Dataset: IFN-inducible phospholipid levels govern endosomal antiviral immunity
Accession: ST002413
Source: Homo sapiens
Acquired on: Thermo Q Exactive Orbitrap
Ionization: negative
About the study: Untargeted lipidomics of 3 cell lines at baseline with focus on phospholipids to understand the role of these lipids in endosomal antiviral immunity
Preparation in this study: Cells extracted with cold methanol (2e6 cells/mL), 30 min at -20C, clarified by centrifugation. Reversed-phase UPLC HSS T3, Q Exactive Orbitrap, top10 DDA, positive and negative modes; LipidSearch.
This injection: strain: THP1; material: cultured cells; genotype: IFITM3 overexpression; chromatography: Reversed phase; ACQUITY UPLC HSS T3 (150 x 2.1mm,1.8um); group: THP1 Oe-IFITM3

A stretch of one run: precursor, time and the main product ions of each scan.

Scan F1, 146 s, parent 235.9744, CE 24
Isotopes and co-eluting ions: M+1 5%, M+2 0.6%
59.0125 1.00
191.9836 0.07
207.9526 0.03
208.9505 0.03
235.9740 0.03

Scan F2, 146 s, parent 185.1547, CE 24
55.9869 0.07
59.0123 0.13
141.0913 0.16
141.1283 0.07
156.8946 0.08
159.0146 0.27
185.1545 1.00

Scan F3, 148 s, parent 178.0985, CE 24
59.0125 1.00
60.0156 0.03
65.0133 0.04
71.0124 0.06
78.9579 0.16
87.0073 0.04
89.9244 0.10
90.9222 0.05
90.9321 0.10
91.9199 0.10
92.9278 0.16
96.9685 0.45
106.9271 0.03
108.9230 0.04
120.0556 0.15
175.9531 0.04
178.0984 0.38

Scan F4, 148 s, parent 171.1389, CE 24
59.0124 0.25
69.0046 0.13
71.0486 0.14
78.9576 0.13
89.0230 0.21
94.8622 0.11
125.0962 0.16
127.1117 0.36
144.9983 0.22
171.1387 1.00

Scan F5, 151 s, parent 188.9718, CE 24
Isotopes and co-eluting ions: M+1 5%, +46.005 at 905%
58.9928 0.07
59.0125 0.46
90.0658 0.08
92.0767 0.09
105.0448 0.13
143.0197 0.15
159.0143 1.00
160.0158 0.26
160.9761 0.84
161.0116 0.22
172.0873 0.09
181.1194 0.10
187.0094 0.14
187.1325 0.12
188.9715 0.17

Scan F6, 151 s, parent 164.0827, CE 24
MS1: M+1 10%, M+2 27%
57.9859 0.15
59.0125 0.22
65.0132 0.13
74.9891 0.17
82.0400 0.15
90.9223 0.23
96.9685 1.00
105.0446 0.30
115.9201 0.16
115.9684 0.16
117.9279 0.17
118.9231 0.39
120.0556 0.29
121.0280 0.34
121.0510 0.18
138.0554 0.29
149.0089 0.86
164.0824 0.34

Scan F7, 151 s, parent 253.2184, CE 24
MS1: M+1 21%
51.4984 0.10
54.0199 0.10
61.3368 0.14
70.2551 0.11
81.2481 0.11
94.7235 0.12
119.7850 0.11
141.9057 0.12
253.2179 1.00

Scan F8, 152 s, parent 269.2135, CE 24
53.9964 0.13
59.0124 0.72
107.9260 0.16
135.1700 0.17
260.2740 0.17
267.2340 0.27
269.2131 1.00

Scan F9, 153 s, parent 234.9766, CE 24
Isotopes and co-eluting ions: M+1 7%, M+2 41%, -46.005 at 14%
59.0126 1.00
191.9837 0.09
207.9525 0.04
208.9519 0.03
234.9759 0.03

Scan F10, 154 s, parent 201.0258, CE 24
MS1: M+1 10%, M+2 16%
59.0125 1.00
60.0159 0.02
116.9274 0.04
155.9016 0.02
157.0352 0.11
159.0143 0.04
199.1338 0.05
199.1701 0.14
201.0252 0.28

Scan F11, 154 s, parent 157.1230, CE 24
57.0331 0.03
59.0126 0.26
78.9576 0.04
92.9563 0.03
96.9685 0.07
97.0643 0.05
100.9322 0.04
113.0960 0.08
113.9251 0.07
115.9196 0.24
116.9275 0.09
130.0396 0.06
139.0749 0.05
157.1228 1.00

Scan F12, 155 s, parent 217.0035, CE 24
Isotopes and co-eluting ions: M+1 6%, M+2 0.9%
59.0125 1.00
96.9684 0.08
174.9920 0.49
175.9948 0.02
215.0100 0.02
217.0030 0.43

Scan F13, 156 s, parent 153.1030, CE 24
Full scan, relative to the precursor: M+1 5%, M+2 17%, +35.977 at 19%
57.9400 0.21
59.0124 0.64
65.0132 0.28
65.9972 0.66
67.0286 0.35
80.0492 0.32
81.0444 0.60
95.0602 1.00
120.8959 0.27
136.0163 0.30
153.1027 0.68

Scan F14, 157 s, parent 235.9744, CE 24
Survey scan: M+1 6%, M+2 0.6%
59.0125 1.00
60.0159 0.02
191.9834 0.06
207.9524 0.03
235.9739 0.03

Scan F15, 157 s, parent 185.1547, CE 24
135.9012 0.09
159.0143 0.34
183.1376 0.12
185.1543 1.00

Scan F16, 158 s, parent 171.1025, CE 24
57.0330 0.08
59.0124 0.14
70.9692 0.07
78.9578 0.10
89.0233 0.16
115.0866 0.09
127.0752 0.13
127.1117 0.32
141.0899 0.08
171.1021 1.00

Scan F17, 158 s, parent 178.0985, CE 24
59.0125 1.00
65.0133 0.06
78.9577 0.12
83.0239 0.04
89.9244 0.11
90.9224 0.05
90.9323 0.10
91.9199 0.08
92.9277 0.10
96.9685 0.40
106.0393 0.04
106.9272 0.04
119.0607 0.05
120.0556 0.12
132.9588 0.03
134.9384 0.04
157.2047 0.03
178.0983 0.44

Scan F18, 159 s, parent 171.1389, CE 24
57.0330 0.10
59.0123 0.10
89.0230 0.16
115.9201 0.13
127.0754 0.12
127.1119 0.43
144.9984 0.12
169.0860 0.15
171.1388 1.00

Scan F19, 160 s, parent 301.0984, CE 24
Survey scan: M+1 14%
59.0123 0.30
143.1068 0.58
259.0864 0.24
301.0975 1.00

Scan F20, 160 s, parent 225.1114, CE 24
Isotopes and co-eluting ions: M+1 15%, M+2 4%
59.0125 0.14
143.1071 1.00
144.1104 0.09
223.0287 0.29
225.1111 0.05

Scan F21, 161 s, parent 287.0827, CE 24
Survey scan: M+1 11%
59.0124 0.50
143.1074 0.83
154.9466 0.49
230.9283 0.30
285.1214 0.44
285.2698 0.38
287.0822 1.00

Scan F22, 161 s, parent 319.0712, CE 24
59.0126 0.30
143.1071 1.00
169.0899 0.06
208.9844 0.05
276.0781 0.06
319.0715 0.06

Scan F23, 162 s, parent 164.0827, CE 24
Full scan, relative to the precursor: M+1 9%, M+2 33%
54.0171 0.12
59.0123 0.20
78.9579 0.15
90.9223 0.43
92.0757 0.18
96.9684 1.00
105.0448 0.26
106.0400 0.16
115.9196 0.24
118.9237 0.32
120.0558 0.25
121.0279 0.20
138.0552 0.39
142.9244 0.17
149.0091 0.45
162.0216 0.15
164.0824 0.46

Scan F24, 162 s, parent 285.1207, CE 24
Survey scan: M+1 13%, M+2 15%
59.0124 0.11
61.9712 0.03
140.0959 0.04
143.1072 0.13
193.8548 0.03
279.2998 0.03
283.2328 0.06
283.2650 1.00
285.1204 0.16

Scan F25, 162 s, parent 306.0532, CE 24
59.0126 0.55
108.1164 0.36
143.1071 1.00
152.1905 0.38
261.0447 0.58
262.0629 0.89

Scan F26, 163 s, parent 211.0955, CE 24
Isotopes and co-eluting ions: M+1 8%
59.0124 0.25
78.0049 0.08
78.9578 0.10
86.0557 0.07
87.9679 0.06
91.9021 0.07
92.9274 0.09
143.1071 1.00
178.8584 0.12
179.8598 0.14

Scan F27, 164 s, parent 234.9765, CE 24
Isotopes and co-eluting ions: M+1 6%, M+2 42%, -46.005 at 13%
59.0125 1.00
191.9836 0.09
207.9526 0.03
208.9518 0.02
234.9775 0.02

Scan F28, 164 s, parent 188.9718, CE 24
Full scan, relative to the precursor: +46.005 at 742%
59.0126 0.42
78.9576 0.10
105.0445 0.13
132.0559 0.10
143.0192 0.11
144.8969 0.08
146.9605 0.09
159.0144 1.00
160.0160 0.17
160.9765 0.54
161.0119 0.11
187.0107 0.10

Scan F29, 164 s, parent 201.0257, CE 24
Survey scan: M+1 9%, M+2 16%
59.0125 1.00
78.9576 0.02
92.0756 0.03
116.9277 0.03
155.9014 0.02
157.0351 0.11
159.0146 0.03
199.1335 0.05
199.1700 0.11
201.0253 0.29

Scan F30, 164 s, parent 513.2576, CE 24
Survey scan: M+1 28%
89.0228 0.48
101.0231 0.38
190.0983 0.39
291.7067 0.39
453.2355 1.00
493.8134 0.44
